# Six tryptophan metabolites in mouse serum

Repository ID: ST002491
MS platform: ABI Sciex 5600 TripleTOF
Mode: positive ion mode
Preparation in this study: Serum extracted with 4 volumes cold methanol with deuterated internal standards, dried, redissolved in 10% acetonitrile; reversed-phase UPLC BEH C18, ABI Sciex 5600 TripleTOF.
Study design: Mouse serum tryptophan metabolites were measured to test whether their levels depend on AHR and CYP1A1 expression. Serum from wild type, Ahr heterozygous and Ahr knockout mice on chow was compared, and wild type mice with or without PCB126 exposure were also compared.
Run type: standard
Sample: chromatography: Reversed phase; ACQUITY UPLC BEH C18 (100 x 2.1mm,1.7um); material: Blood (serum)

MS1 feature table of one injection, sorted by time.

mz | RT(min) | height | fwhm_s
355.1101 | 6.97 | 6.5e1 | 33
313.1609 | 7.01 | 4.0e2 | 21
217.1057 | 7.01 | 3.2e2 | 21
183.1013 | 7.01 | 2.5e2 | 10
153.0917 | 7.01 | 1.4e2 | 12
111.9681 | 7.01 | 1.3e2 | 14
272.8797 | 7.01 | 1.3e2 | 26
204.0983 | 7.01 | 1.1e2 | 19
397.1919 | 7.01 | 1.0e2 | 31
303.1409 | 7.01 | 8.9e1 | 14
56.9415 | 7.01 | 8.8e1 | 145
191.9372 | 7.01 | 5.5e1 | 14
123.0993 | 7.01 | 4.3e1 | 17
302.1656 | 7.05 | 8.7e1 | 21
547.3422 | 7.09 | 8.0e1 | 36
237.1112 | 7.09 | 7.7e1 | 21
146.0599 | 7.13 | 1.0e3 | 14
437.2373 | 7.17 | 1.8e2 | 14
190.9352 | 7.17 | 1.5e2 | 24
299.1131 | 7.17 | 1.2e2 | 31
265.1063 | 7.17 | 1.1e2 | 14
289.1237 | 7.17 | 1.1e2 | 17
484.3514 | 7.17 | 1.0e2 | 33
317.1581 | 7.17 | 9.8e1 | 14
135.9258 | 7.17 | 8.9e1 | 107
293.1354 | 7.17 | 8.8e1 | 40
418.2497 | 7.17 | 7.4e1 | 21
134.0799 | 7.17 | 6.8e1 | 17
239.1266 | 7.17 | 6.5e1 | 29
262.8583 | 7.17 | 6.2e1 | 45
307.0875 | 7.17 | 4.7e1 | 21
309.2281 | 7.21 | 3.0e2 | 19
570.3869 | 7.21 | 2.7e2 | 21
201.0740 | 7.21 | 2.7e2 | 12
313.1431 | 7.21 | 2.7e2 | 12
395.2650 | 7.21 | 2.6e2 | 12
341.0941 | 7.21 | 2.4e2 | 10
225.1103 | 7.21 | 2.1e2 | 10
267.1237 | 7.21 | 1.8e2 | 12
426.3085 | 7.21 | 1.8e2 | 10
98.9836 | 7.21 | 1.5e2 | 12
54.4972 | 7.21 | 1.1e2 | 19
155.0688 | 7.21 | 1.1e2 | 45
373.1006 | 7.21 | 1.1e2 | 24
161.0953 | 7.21 | 8.7e1 | 19
205.0824 | 7.21 | 8.1e1 | 12
247.8936 | 7.21 | 7.9e1 | 57
184.8847 | 7.21 | 5.1e1 | 33
241.1049 | 7.25 | 5.6e2 | 14
256.0782 | 7.25 | 1.0e2 | 31
517.2941 | 7.25 | 9.8e1 | 33
332.2132 | 7.29 | 8.2e1 | 43
235.1688 | 7.29 | 5.0e1 | 17
113.0600 | 7.29 | 4.9e1 | 17
167.1042 | 7.33 | 1.5e3 | 7
138.9813 | 7.33 | 6.9e1 | 24
94.9655 | 7.33 | 4.7e1 | 17
309.2246 | 7.37 | 1.5e2 | 19
237.8656 | 7.37 | 1.2e2 | 12
349.1800 | 7.37 | 1.1e2 | 14
287.1443 | 7.37 | 1.1e2 | 14
229.1035 | 7.37 | 9.6e1 | 26
337.1634 | 7.37 | 9.1e1 | 12
153.0903 | 7.37 | 9.0e1 | 12
279.1209 | 7.37 | 8.6e1 | 17
115.9409 | 7.37 | 7.2e1 | 21
214.9164 | 7.37 | 5.6e1 | 21
141.0710 | 7.37 | 4.6e1 | 36
223.0945 | 7.41 | 3.3e2 | 12
425.3108 | 7.41 | 3.2e2 | 10
249.1106 | 7.41 | 1.6e2 | 12
87.9364 | 7.41 | 1.6e2 | 24
281.0529 | 7.41 | 1.5e2 | 14
374.2233 | 7.41 | 1.5e2 | 14
296.8645 | 7.41 | 1.3e2 | 12
525.3623 | 7.41 | 1.2e2 | 12
158.0026 | 7.41 | 1.1e2 | 12
213.0750 | 7.41 | 1.0e2 | 62
253.1055 | 7.41 | 8.3e1 | 10
191.9341 | 7.41 | 7.2e1 | 14
226.9087 | 7.41 | 5.9e1 | 26
113.9409 | 7.41 | 5.5e1 | 14
199.1300 | 7.45 | 5.2e2 | 12
278.8953 | 7.45 | 6.5e1 | 26
273.1670 | 7.49 | 1.5e3 | 19
262.8561 | 7.49 | 6.5e1 | 21
132.0780 | 7.53 | 3.8e2 | 7
229.1416 | 7.53 | 1.5e2 | 19
247.8924 | 7.53 | 1.1e2 | 69
512.3425 | 7.53 | 7.1e1 | 19
81.9371 | 7.56 | 2.3e2 | 83
275.1601 | 7.56 | 2.1e2 | 17
53.8443 | 7.56 | 2.1e2 | 62
315.1384 | 7.56 | 1.9e2 | 19
150.1259 | 7.56 | 1.9e2 | 17
156.0410 | 7.56 | 1.8e2 | 31
337.1044 | 7.56 | 1.7e2 | 21
67.5229 | 7.56 | 1.5e2 | 12
355.0704 | 7.56 | 1.0e2 | 64
121.9674 | 7.56 | 9.0e1 | 19
398.0603 | 7.56 | 8.1e1 | 19
52.0057 | 7.56 | 3.9e1 | 31
133.0133 | 7.60 | 1.5e3 | 7
299.1481 | 7.60 | 8.8e2 | 10
189.0376 | 7.60 | 5.4e2 | 7
413.2662 | 7.60 | 5.2e2 | 12
126.9637 | 7.60 | 4.9e2 | 59
272.1571 | 7.60 | 3.6e2 | 21
142.9645 | 7.60 | 3.6e2 | 12
165.0751 | 7.60 | 3.2e2 | 17
269.1360 | 7.60 | 2.7e2 | 17
459.2578 | 7.60 | 2.4e2 | 12
483.3538 | 7.60 | 2.3e2 | 14
221.1153 | 7.60 | 2.2e2 | 17
316.1812 | 7.60 | 1.9e2 | 21
98.9822 | 7.60 | 1.8e2 | 17
141.0905 | 7.60 | 1.1e2 | 48
511.3490 | 7.60 | 6.8e1 | 14
305.1577 | 7.64 | 2.6e2 | 40
287.1496 | 7.64 | 2.1e2 | 21
251.1854 | 7.64 | 1.9e2 | 38
445.2774 | 7.64 | 1.9e2 | 12
131.9669 | 7.64 | 1.8e2 | 71
135.0791 | 7.64 | 1.6e2 | 26
429.2445 | 7.64 | 1.5e2 | 31
182.9832 | 7.64 | 1.3e2 | 19
304.8906 | 7.64 | 1.2e2 | 24
186.9818 | 7.64 | 1.2e2 | 26
183.9636 | 7.64 | 1.1e2 | 17
123.0945 | 7.64 | 8.3e1 | 31
185.9235 | 7.64 | 7.3e1 | 83
277.1413 | 7.68 | 1.2e2 | 31
436.3440 | 7.68 | 1.0e2 | 17
144.9830 | 7.68 | 9.9e1 | 59
281.1378 | 7.76 | 1.6e2 | 31
349.1875 | 7.76 | 1.2e2 | 40
237.1449 | 7.76 | 8.2e1 | 48
283.1518 | 7.76 | 7.1e1 | 17
267.1580 | 7.76 | 4.4e1 | 19
199.0942 | 7.80 | 8.3e2 | 24
285.1314 | 7.80 | 7.0e2 | 38
351.2381 | 7.80 | 3.5e2 | 24
275.8892 | 7.80 | 2.8e2 | 43
237.1473 | 7.80 | 2.6e2 | 12
309.2292 | 7.80 | 2.3e2 | 31
467.3218 | 7.80 | 1.8e2 | 48
437.2353 | 7.80 | 1.6e2 | 12
215.0880 | 7.80 | 1.4e2 | 14
205.0843 | 7.80 | 1.3e2 | 48
294.8636 | 7.80 | 1.3e2 | 12
140.9640 | 7.80 | 1.2e2 | 12
234.0975 | 7.80 | 1.2e2 | 38
191.1045 | 7.80 | 8.6e1 | 21
297.1331 | 7.80 | 7.5e1 | 14
325.1270 | 7.80 | 6.8e1 | 24
163.1329 | 7.84 | 3.3e2 | 7
183.0646 | 7.84 | 8.1e1 | 21
387.1995 | 7.84 | 7.9e1 | 19
327.1415 | 7.88 | 8.3e1 | 21
226.9522 | 7.92 | 6.1e1 | 14
307.1522 | 7.96 | 2.1e2 | 12
397.1883 | 7.96 | 1.4e2 | 14
293.1373 | 7.96 | 1.3e2 | 19
235.1303 | 7.96 | 1.1e2 | 24
235.1705 | 7.96 | 1.0e2 | 24
289.1246 | 7.96 | 8.1e1 | 19
547.3467 | 7.96 | 8.0e1 | 21
123.9647 | 7.96 | 7.8e1 | 52
291.8614 | 7.96 | 7.5e1 | 48
341.1584 | 7.96 | 7.4e1 | 12
167.1059 | 7.96 | 6.7e1 | 43
197.9169 | 7.96 | 4.8e1 | 24
114.9706 | 8.00 | 3.3e2 | 14
229.1037 | 8.00 | 2.3e2 | 12
261.1321 | 8.00 | 1.7e2 | 21
337.2202 | 8.00 | 1.7e2 | 17
216.1291 | 8.00 | 1.6e2 | 12
125.0955 | 8.00 | 1.5e2 | 21
211.1309 | 8.00 | 1.4e2 | 12
397.2320 | 8.00 | 1.2e2 | 17
256.0808 | 8.00 | 1.2e2 | 40
453.3066 | 8.00 | 1.2e2 | 48
141.0709 | 8.00 | 1.2e2 | 14
139.9629 | 8.00 | 1.2e2 | 50
396.2625 | 8.00 | 9.9e1 | 55
325.1634 | 8.00 | 9.0e1 | 14
288.9190 | 8.00 | 8.4e1 | 21
257.0994 | 8.00 | 8.0e1 | 14
197.1160 | 8.04 | 7.0e1 | 31
290.2695 | 8.08 | 4.9e2 | 19
179.1058 | 8.08 | 2.2e2 | 31
214.9166 | 8.08 | 7.7e1 | 21
230.8917 | 8.08 | 6.6e1 | 14
374.2216 | 8.12 | 1.3e2 | 21
315.1440 | 8.12 | 7.4e1 | 33
337.1058 | 8.12 | 6.3e1 | 10
183.9630 | 8.12 | 5.2e1 | 24
321.1303 | 8.16 | 1.2e3 | 10
299.1473 | 8.16 | 6.7e2 | 10
126.9627 | 8.16 | 4.1e2 | 14
